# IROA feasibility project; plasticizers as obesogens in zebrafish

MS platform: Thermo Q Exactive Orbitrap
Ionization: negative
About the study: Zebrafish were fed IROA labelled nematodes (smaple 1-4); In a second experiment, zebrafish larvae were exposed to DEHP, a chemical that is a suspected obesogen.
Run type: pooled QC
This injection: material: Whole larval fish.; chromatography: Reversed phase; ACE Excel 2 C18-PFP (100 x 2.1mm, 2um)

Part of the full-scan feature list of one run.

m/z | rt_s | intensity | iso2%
88.901 | 80 | 1.2e5 | -
304.914 | 80 | 3.9e4 | -
92.025 | 80 | 3.2e4 | -
100.988 | 80 | 6.8e4 | -
180.999 | 80 | 1.9e4 | -
198.894 | 81 | 2.2e4 | -
318.828 | 81 | 1.6e4 | -
263.939 | 81 | 1.7e4 | -
158.979 | 81 | 5.3e4 | -
178.957 | 81 | 2.9e4 | -
184.970 | 81 | 2.4e4 | -
88.899 | 82 | 1.4e5 | -
94.980 | 82 | 1.6e4 | -
88.902 | 82 | 8.3e4 | -
84.990 | 82 | 1.2e5 | -
642.858 | 82 | 1.5e4 | -
120.002 | 83 | 1.9e4 | -
210.972 | 83 | 1.4e4 | -
221.941 | 83 | 2.8e4 | -
260.021 | 83 | 3.2e4 | -
162.839 | 83 | 2.5e4 | -
231.978 | 83 | 2.5e4 | -
203.983 | 83 | 1.7e4 | -
321.991 | 83 | 1.7e4 | -
345.989 | 84 | 1.9e4 | -
284.018 | 84 | 1.8e4 | -
293.974 | 84 | 1.5e4 | -
278.002 | 84 | 5.3e4 | -
160.842 | 84 | 2.4e4 | -
308.914 | 84 | 1.9e4 | -
128.035 | 84 | 1.5e4 | -
89.076 | 85 | 6.5e4 | -
100.988 | 85 | 6.4e4 | -
212.967 | 85 | 1.8e4 | -
240.928 | 86 | 9.0e4 | -
446.899 | 86 | 1.7e4 | -
100.988 | 86 | 6.6e4 | -
82.971 | 86 | 1.6e4 | -
198.894 | 87 | 2.0e4 | -
330.923 | 87 | 1.9e4 | -
88.901 | 87 | 7.9e4 | -
136.932 | 87 | 1.8e4 | -
208.947 | 88 | 2.9e4 | -
148.944 | 89 | 2.1e4 | -
88.899 | 89 | 1.3e5 | -
140.986 | 89 | 3.0e4 | -
219.893 | 89 | 2.4e4 | -
170.921 | 89 | 1.7e4 | -
147.030 | 90 | 2.2e4 | -
536.897 | 90 | 1.8e4 | -
424.921 | 90 | 4.5e4 | -
178.948 | 90 | 3.3e4 | -
100.988 | 90 | 6.7e4 | -
246.944 | 90 | 3.0e4 | -
89.075 | 90 | 1.3e5 | -
93.008 | 90 | 3.5e4 | -
340.937 | 90 | 2.0e4 | -
120.002 | 90 | 1.7e4 | -
219.949 | 90 | 1.5e4 | -
268.953 | 91 | 2.9e4 | -
88.901 | 91 | 1.2e5 | -
263.939 | 91 | 1.8e4 | -
418.904 | 91 | 1.1e5 | -
256.955 | 91 | 4.3e4 | -
111.973 | 92 | 3.1e4 | -
230.976 | 92 | 1.7e4 | -
198.918 | 92 | 1.5e4 | -
222.947 | 92 | 2.9e4 | -
84.009 | 92 | 4.4e4 | -
156.962 | 92 | 2.4e4 | -
216.929 | 93 | 1.0e5 | -
284.917 | 93 | 4.5e4 | -
290.933 | 93 | 1.8e4 | -
89.077 | 93 | 3.9e4 | -
242.906 | 93 | 1.6e4 | -
128.980 | 94 | 7.8e4 | -
172.970 | 94 | 3.3e4 | -
310.917 | 94 | 1.6e4 | -
440.884 | 94 | 2.0e4 | -
322.898 | 95 | 4.9e4 | -
121.030 | 95 | 2.4e4 | -
100.988 | 95 | 6.9e4 | -
112.989 | 95 | 2.1e4 | -
330.922 | 95 | 2.2e4 | -
334.920 | 96 | 6.4e4 | -
180.900 | 96 | 1.6e4 | -
242.943 | 97 | 1.3e5 | -
238.877 | 97 | 2.5e4 | -
258.970 | 97 | 1.5e4 | -
144.945 | 98 | 1.9e4 | -
201.968 | 98 | 8.5e4 | -
240.910 | 98 | 5.5e4 | -
115.004 | 98 | 4.1e4 | -
302.898 | 98 | 2.1e4 | -
89.011 | 98 | 1.1e5 | -
231.978 | 98 | 2.1e4 | -
160.918 | 98 | 2.1e4 | -
405.053 | 98 | 1.6e4 | -
117.019 | 98 | 1.5e4 | -
317.073 | 98 | 1.5e4 | -
